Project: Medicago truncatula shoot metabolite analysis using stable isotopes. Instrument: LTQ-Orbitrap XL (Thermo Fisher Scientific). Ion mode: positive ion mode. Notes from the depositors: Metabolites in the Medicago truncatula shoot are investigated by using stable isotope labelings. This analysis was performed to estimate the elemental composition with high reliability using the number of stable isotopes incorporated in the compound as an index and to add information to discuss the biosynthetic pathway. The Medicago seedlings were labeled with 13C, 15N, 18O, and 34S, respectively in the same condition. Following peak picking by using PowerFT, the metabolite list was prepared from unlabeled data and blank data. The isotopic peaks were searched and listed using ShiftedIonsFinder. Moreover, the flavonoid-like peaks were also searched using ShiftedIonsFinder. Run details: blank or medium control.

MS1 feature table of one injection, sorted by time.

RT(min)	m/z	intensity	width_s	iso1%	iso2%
8.96	227.983	1.4e4	32	-	-
8.96	199.988	1.2e4	56	-	-
8.96	184.961	1.0e4	127	-	-
8.96	577.179	1.0e4	17	-	-
8.96	187.959	7.7e3	15	-	-
8.96	306.222	7.7e3	117	-	-
9.00	202.180	3.2e4	27	-	-
9.00	204.967	1.8e4	15	-	-
9.00	187.097	1.3e4	34	-	-
9.00	263.900	8.6e3	112	-	-
9.00	130.131	8.3e3	200	-	-
9.04	577.107	8.5e3	27	-	-
9.04	186.981	8.3e3	205	-	-
9.12	239.163	7.8e3	42	-	-
9.25	187.096	1.3e4	10	-	-
9.25	309.226	8.9e3	86	-	-
9.29	113.060	2.4e4	149	-	-
9.29	111.044	2.1e4	26	-	-
9.29	129.055	1.8e4	89	-	-
9.29	125.060	1.2e4	96	-	-
9.29	167.070	1.1e4	108	-	-
9.33	272.258	1.2e4	375	-	-
9.33	211.144	1.2e4	459	-	-
9.33	229.180	1.0e4	197	-	-
9.33	391.274	7.7e3	65	-	-
9.36	136.022	7.9e3	73	-	-
9.40	232.928	8.5e3	185	-	-
9.44	193.086	2.5e4	351	-	-
9.56	135.945	3.1e4	196	-	-
9.56	213.923	3.0e4	123	-	-
9.60	239.164	1.0e4	56	-	-
9.60	105.003	8.6e3	77	-	-
9.64	122.060	2.2e4	9	-	-
9.64	143.070	1.8e4	75	-	-
9.64	214.107	1.7e4	241	-	-
9.64	239.149	1.6e4	56	-	-
9.64	177.055	1.6e4	47	-	-
9.64	213.185	1.5e4	336	-	-
9.64	151.075	1.5e4	196	-	-
9.64	215.164	1.4e4	117	-	-
9.64	141.127	1.4e4	295	-	-
9.64	240.181	1.3e4	70	-	-
9.64	201.112	1.2e4	129	-	-
9.64	137.060	1.1e4	183	-	-
9.64	199.097	9.4e3	129	-	-
9.64	189.112	8.8e3	102	-	-
9.64	215.158	7.9e3	265	-	-
9.64	223.096	7.7e3	21	-	-
9.68	312.013	9.5e3	585	-	-
9.75	165.055	2.3e4	195	-	-
9.75	175.036	2.1e4	271	-	-
9.75	201.149	1.1e4	101	-	-
9.75	576.835	8.8e3	14	-	-
9.75	115.039	8.0e3	28	-	-
9.79	173.117	2.4e4	422	-	-
9.79	135.003	2.2e4	14	-	-
9.79	196.973	1.5e4	12	-	-
9.79	269.211	1.4e4	511	-	-
9.79	174.991	1.1e4	14	-	-
9.79	227.164	1.0e4	531	-	-
9.79	230.984	1.0e4	81	-	-
9.79	223.154	9.2e3	216	-	-
9.79	175.097	8.6e3	183	-	-
9.79	225.148	8.1e3	37	-	-
9.79	225.185	8.0e3	103	-	-
9.79	186.076	7.9e3	185	-	-
9.83	195.091	1.6e4	102	-	-
9.83	125.988	1.1e4	88	-	-
9.91	285.279	9.0e3	204	-	-
9.95	155.143	3.0e4	670	-	-
9.99	116.053	9.2e3	14	-	-
9.99	243.196	8.8e3	80	-	-
9.99	256.235	7.7e3	179	-	-
10.03	227.201	1.7e4	478	-	-
10.07	128.019	1.3e4	227	-	-
10.10	138.055	2.0e4	56	-	-
10.10	155.034	1.6e4	35	-	-
10.10	181.011	1.5e4	151	-	-
10.10	141.055	1.4e4	120	-	-
10.10	163.060	1.2e4	75	-	-
10.10	153.055	1.2e4	85	-	-
10.10	123.055	1.1e4	59	-	-
10.10	115.039	1.0e4	30	-	-
10.10	185.081	9.4e3	150	-	-
10.10	151.039	9.2e3	33	-	-
10.10	183.065	8.7e3	44	-	-
10.10	239.164	8.6e3	259	-	-
10.10	123.044	8.0e3	80	-	-
10.10	189.112	8.0e3	14	-	-
10.10	128.071	8.0e3	84	-	-
10.14	157.159	2.3e4	283	-	-
10.14	145.086	1.2e4	202	-	-
10.14	283.225	7.9e3	107	-	-
10.18	195.084	1.0e4	19	-	-
10.22	145.930	2.4e4	215	-	-
10.22	184.969	1.5e4	206	-	-
10.22	317.284	1.1e4	169	-	-
10.26	235.169	2.1e4	729	-	-
10.30	106.992	1.7e4	215	-	-
10.30	152.998	1.7e4	106	-	-
10.38	133.122	1.3e4	70	-	-
10.38	119.960	1.2e4	259	-	-
10.38	230.993	1.1e4	261	-	-
10.46	135.117	1.2e4	367	-	-
10.46	137.971	1.0e4	224	-	-
10.46	158.970	8.8e3	123	-	-
10.46	121.122	8.7e3	155	-	-
10.46	226.952	8.1e3	37	-	-
10.46	147.065	7.7e3	51	-	-
10.49	108.988	1.9e4	99	-	-
10.49	137.107	1.5e4	44	-	-
10.49	277.180	1.1e4	222	-	-
10.49	184.112	9.7e3	235	-	-
10.49	132.998	9.4e3	58	-	-
10.53	155.012	1.4e4	132	-	-
10.53	164.948	9.6e3	72	-	-
10.57	146.938	2.5e4	108	-	-
10.57	300.290	2.0e4	439	-	-
10.57	311.313	1.9e4	79	-	-
10.57	124.097	1.8e4	200	-	-
10.57	143.070	1.4e4	45	-	-
10.57	297.083	1.3e4	33	-	-
10.57	173.154	1.1e4	130	-	-
10.57	214.090	1.1e4	66	-	-
10.57	169.050	1.1e4	86	-	-
10.57	154.993	1.0e4	101	-	-
10.57	125.133	8.9e3	94	-	-
10.57	138.531	7.7e3	37	-	-
10.61	233.079	3.3e4	363	-	-
10.61	143.143	3.3e4	259	-	-
10.61	196.097	2.9e4	101	-	-
10.61	187.097	1.9e4	108	-	-
10.61	176.981	1.9e4	174	-	-
10.61	241.216	1.7e4	461	-	-
10.61	136.953	1.3e4	94	-	-
10.61	119.082	1.2e4	63	-	-
10.61	159.065	1.2e4	94	-	-
10.61	153.055	1.1e4	113	-	-
10.61	190.144	1.1e4	106	-	-
10.61	134.081	1.0e4	16	-	-
10.61	123.055	1.0e4	26	-	-
10.61	176.128	9.0e3	211	-	-
10.61	216.159	8.4e3	98	-	-
10.61	104.071	8.2e3	12	-	-
10.61	134.089	8.1e3	37	-	-
10.61	225.112	8.0e3	150	-	-
10.61	145.017	7.8e3	89	-	-
10.65	230.983	2.4e4	9	-	-
10.65	195.099	1.0e4	44	-	-
10.65	258.944	9.5e3	16	-	-
10.65	149.045	8.9e3	117	-	-
10.65	144.066	8.7e3	101	-	-
10.65	128.951	8.2e3	61	-	-
10.73	200.307	1.2e4	30	-	-
10.77	181.011	1.5e4	101	-	-
10.81	202.144	8.3e3	242	-	-
10.92	195.091	1.3e4	47	-	-
10.92	195.083	1.1e4	68	-	-
10.92	168.920	8.9e3	154	-	-
10.92	306.222	7.8e3	54	-	-
11.00	129.052	2.3e4	317	-	-
11.00	280.163	1.3e4	573	-	-
11.16	310.016	1.1e4	496	-	-
11.16	206.022	8.6e3	66	-	-
11.20	233.984	9.3e3	31	-	-
11.20	271.917	8.7e3	68	-	-
11.20	188.616	8.6e3	231	-	-
11.20	295.209	8.4e3	16	-	-
11.20	167.070	8.1e3	73	-	-
11.20	801.208	8.0e3	52	-	-
11.20	243.016	7.9e3	21	-	-
11.24	121.086	7.7e3	12	-	-
11.28	263.900	8.8e3	143	-	-
11.31	240.181	1.2e4	21	-	-
11.35	187.097	1.6e4	114	-	-
11.35	200.302	1.1e4	42	-	-
11.35	113.964	1.1e4	61	-	-
11.39	195.091	1.2e4	14	-	-
11.39	256.235	9.4e3	97	-	-
11.39	125.988	7.7e3	30	-	-
11.43	187.964	1.1e4	205	-	-
11.51	130.086	1.3e4	287	-	-
11.59	371.371	2.1e4	278	-	-
11.59	219.949	1.9e4	125	-	-
11.59	122.060	1.7e4	14	-	-
11.59	123.055	9.7e3	52	-	-
11.59	120.110	8.8e3	433	-	-
11.59	132.998	8.6e3	59	-	-
11.59	221.117	8.2e3	394	-	-
11.59	166.107	7.9e3	166	-	-
11.63	210.128	1.9e4	455	-	-
11.63	195.084	1.2e4	28	-	-
11.63	200.299	1.0e4	37	-	-
11.63	164.948	8.4e3	56	-	-
11.63	158.970	7.8e3	56	-	-
11.67	155.070	1.4e4	200	-	-
11.67	331.321	1.4e4	224	-	-
11.70	141.091	3.0e4	19	-	-
11.70	255.159	8.8e3	346	-	-
11.78	341.200	7.8e3	16	-	-
11.82	143.070	1.7e4	63	-	-
11.82	117.055	1.7e4	35	-	-
11.82	121.122	8.1e3	42	-	-
11.82	194.941	7.7e3	172	-	-
11.86	205.086	1.4e4	549	-	-
11.86	145.050	1.3e4	42	-	-
11.86	191.935	1.0e4	44	-	-
11.86	193.050	9.6e3	52	-	-
11.86	219.063	8.7e3	234	-	-
11.86	247.012	8.3e3	14	-	-
11.86	149.081	8.0e3	193	-	-
11.86	199.097	7.7e3	54	-	-
11.90	205.071	1.8e4	28	-	-
11.90	109.028	1.8e4	54	-	-
11.90	113.023	1.8e4	109	-	-
11.90	163.060	1.5e4	37	-	-
11.90	173.081	1.2e4	59	-	-
11.90	156.014	1.1e4	108	-	-
11.90	143.034	1.1e4	126	-	-
11.90	295.049	8.3e3	151	-	-
11.90	179.107	7.7e3	71	-	-
11.94	217.162	2.2e4	685	-	-
11.94	265.216	1.1e4	346	-	-
11.94	158.154	8.1e3	163	-	-
12.06	239.149	1.5e4	23	-	-
12.06	209.138	9.4e3	241	-	-
12.06	238.201	8.3e3	62	-	-
12.09	197.129	1.1e4	317	-	-
12.13	130.050	1.9e4	14	-	-
12.21	215.128	9.7e3	62	-	-
12.25	393.292	2.2e4	590	-	-
12.33	200.298	1.2e4	55	-	-
12.33	190.995	9.9e3	113	-	-
12.37	152.071	1.1e4	17	-	-
12.41	145.097	1.1e4	15	-	-
12.53	181.163	8.6e3	118	-	-
12.53	184.112	7.7e3	392	-	-
12.57	188.129	8.1e3	15	-	-
12.66	576.841	7.9e3	22	-	-
12.70	183.988	9.0e3	36	-	-
12.70	271.081	8.7e3	34	-	-
12.70	262.165	8.2e3	150	-	-
12.70	260.186	8.0e3	160	-	-
12.74	190.994	9.4e3	48	-	-
12.74	465.362	7.8e3	189	-	-
12.78	419.316	2.1e4	596	-	-
12.82	156.138	1.0e4	181	-	-
12.86	132.102	2.9e4	17	-	-
12.86	195.083	8.2e3	75	-	-
12.94	227.035	2.4e4	198	-	-
12.98	145.097	9.3e3	19	-	-
13.05	254.009	1.8e4	169	-	-
13.10	182.081	1.8e4	26	-	-
13.14	181.163	7.7e3	128	-	-
13.18	233.983	2.0e4	150	-	-
13.18	171.102	1.5e4	157	-	-
13.18	151.075	8.6e3	36	-	-
13.22	261.149	1.9e4	682	-	-
13.26	232.022	1.1e4	102	-	-
13.26	246.994	8.4e3	145	-	-
13.30	312.983	7.9e3	114	-	-
13.34	260.975	1.6e4	164	-	-
13.38	268.104	2.1e4	22	-	-
13.42	279.004	1.3e4	99	-	-
13.42	237.019	1.1e4	121	-	-
13.42	138.091	8.5e3	77	-	-
13.42	217.957	8.3e3	157	-	-
13.46	233.980	1.6e4	123	-	-
13.46	428.382	1.0e4	621	-	-
13.50	250.991	2.3e4	73	-	-
13.50	268.061	1.9e4	109	-	-
13.54	125.989	9.4e3	34	-	-
13.62	195.091	1.6e4	80	-	-
13.62	391.275	1.1e4	72	-	-
13.62	167.009	8.7e3	58	-	-
13.62	478.353	7.7e3	157	-	-
13.66	321.012	1.0e4	104	-	-
13.70	192.944	1.5e4	575	-	-
13.70	245.045	8.0e3	125	-	-
13.74	176.032	1.2e4	160	-	-
13.78	196.038	1.8e4	131	-	-
13.78	279.093	1.0e4	162	-	-
13.82	391.295	8.2e3	65	-	-
13.86	206.022	1.6e4	131	-	-
13.86	209.024	1.2e4	131	-	-
13.90	230.985	2.4e4	160	-	-
13.94	116.053	2.7e4	116	-	-
13.94	158.096	9.3e3	578	-	-
13.94	577.045	8.6e3	12	-	-
13.98	234.977	1.2e4	155	-	-
13.98	272.020	7.7e3	123	-	-
14.06	195.084	1.7e4	12	-	-
14.06	125.985	1.2e4	17	-	-
14.06	171.146	1.1e4	51	-	-
14.06	576.875	9.3e3	27	-	-
14.06	239.164	8.2e3	78	-	-
14.15	307.985	9.0e3	188	-	-
14.19	244.202	9.8e3	10	-	-
14.23	149.045	9.5e3	15	-	-
14.31	180.990	1.2e4	140	-	-
14.35	249.970	1.2e4	160	-	-
14.43	222.999	1.1e4	224	-	-
14.43	183.989	9.2e3	44	-	-
14.47	146.081	1.1e4	22	-	-
14.47	201.112	1.0e4	56	-	-
14.47	128.071	8.0e3	27	-	-
14.47	273.955	7.9e3	379	-	-
14.51	195.083	9.8e3	36	-	-
14.51	167.016	9.4e3	17	-	-
14.51	576.955	8.6e3	10	-	-
14.55	272.934	1.2e4	217	-	-
14.59	389.346	9.0e3	102	-	-
14.63	210.113	2.8e4	34	-	-
14.63	301.141	8.8e3	309	-	-
14.67	267.268	8.3e3	84	-	-
14.75	195.092	1.3e4	46	-	-
14.75	195.084	1.1e4	41	-	-
14.75	309.227	8.7e3	14	-	-
14.79	178.123	1.8e4	29	-	-
14.79	449.360	1.0e4	80	-	-
14.87	288.921	8.1e3	29	-	-
14.91	576.811	8.1e3	12	-	-
14.95	274.159	1.8e4	1298	-	-
14.99	159.113	2.9e4	12	-	-
14.99	209.946	1.7e4	281	-	-
14.99	200.288	1.6e4	84	-	-
14.99	801.154	9.6e3	150	-	-
14.99	135.003	9.4e3	101	-	-
15.04	200.286	1.4e4	12	-	-
15.04	356.883	7.8e3	43	-	-
15.07	577.155	1.1e4	48	-	-
15.07	183.988	1.1e4	19	-	-
15.07	152.100	9.2e3	425	-	-
15.12	152.128	9.2e3	48	-	-
15.12	127.075	8.1e3	117	-	-
15.15	239.163	7.7e3	139	-	-
15.20	239.149	1.9e4	12	-	-
15.20	143.068	1.4e4	14	-	-
15.20	138.113	1.1e4	12	-	-
15.20	252.217	8.9e3	252	-	-
15.20	239.164	7.9e3	38	-	-
15.23	228.084	1.6e4	804	-	-
15.23	103.075	1.2e4	12	-	-
15.23	149.081	7.7e3	60	-	-
15.27	208.133	1.7e4	29	-	-
15.27	138.091	8.6e3	29	-	-
15.31	577.206	8.2e3	22	-	-
15.40	147.047	1.3e4	81	-	-
15.40	234.128	8.3e3	253	-	-
15.44	577.167	8.5e3	19	-	-
15.48	166.086	3.1e4	12	-	-
15.48	183.989	9.5e3	72	-	-
15.48	249.010	7.7e3	84	-	-
15.52	131.525	1.0e4	57	-	-
15.52	181.122	7.9e3	117	-	-
15.56	253.216	7.7e3	112	-	-
15.60	100.510	9.5e3	14	-	-
15.68	158.118	9.9e3	19	-	-
15.68	215.158	9.3e3	332	-	-
15.68	577.063	9.0e3	17	-	-
15.71	577.116	8.8e3	33	-	-
15.83	250.159	2.6e4	821	-	-
15.83	188.632	7.8e3	52	-	-
15.83	188.623	7.8e3	291	-	-
15.87	200.288	1.3e4	17	-	-
15.87	171.102	1.0e4	26	-	-
15.87	306.264	9.6e3	337	-	-
15.87	231.084	8.6e3	22	-	-
15.95	209.102	1.0e4	12	-	-
15.99	238.201	2.2e4	9	-	-
15.99	239.149	2.1e4	10	-	-
15.99	122.060	1.3e4	14	-	-
15.99	268.212	1.3e4	48	-	-
15.99	166.107	1.1e4	140	-	-
15.99	309.227	1.0e4	12	-	-
15.99	131.052	1.0e4	33	-	-
15.99	152.071	8.2e3	57	-	-
16.11	576.913	7.8e3	14	-	-
16.15	199.975	2.4e4	933	-	-
16.15	250.144	1.0e4	29	-	-
16.19	156.138	8.0e3	250	-	-
16.19	576.775	7.9e3	9	-	-
16.23	227.954	1.5e4	529	-	-
16.23	257.968	8.8e3	114	-	-
16.31	139.123	1.4e4	33	-	-
16.31	576.895	1.2e4	28	-	-
16.35	167.010	1.1e4	40	-	-
16.35	171.146	8.8e3	45	-	-
16.39	187.957	1.0e4	57	-	-
16.39	510.294	9.5e3	115	-	-
16.39	577.007	9.2e3	17	-	-
16.39	183.988	9.0e3	19	-	-
16.39	576.835	7.8e3	31	-	-
16.43	184.961	3.0e4	114	-	-
16.43	254.949	1.6e4	40	-	-
16.43	262.636	1.5e4	19	-	-
16.43	284.295	1.5e4	192	-	-
16.43	171.102	1.3e4	141	-	-
16.43	302.196	1.2e4	12	-	-
16.43	156.966	1.2e4	38	-	-
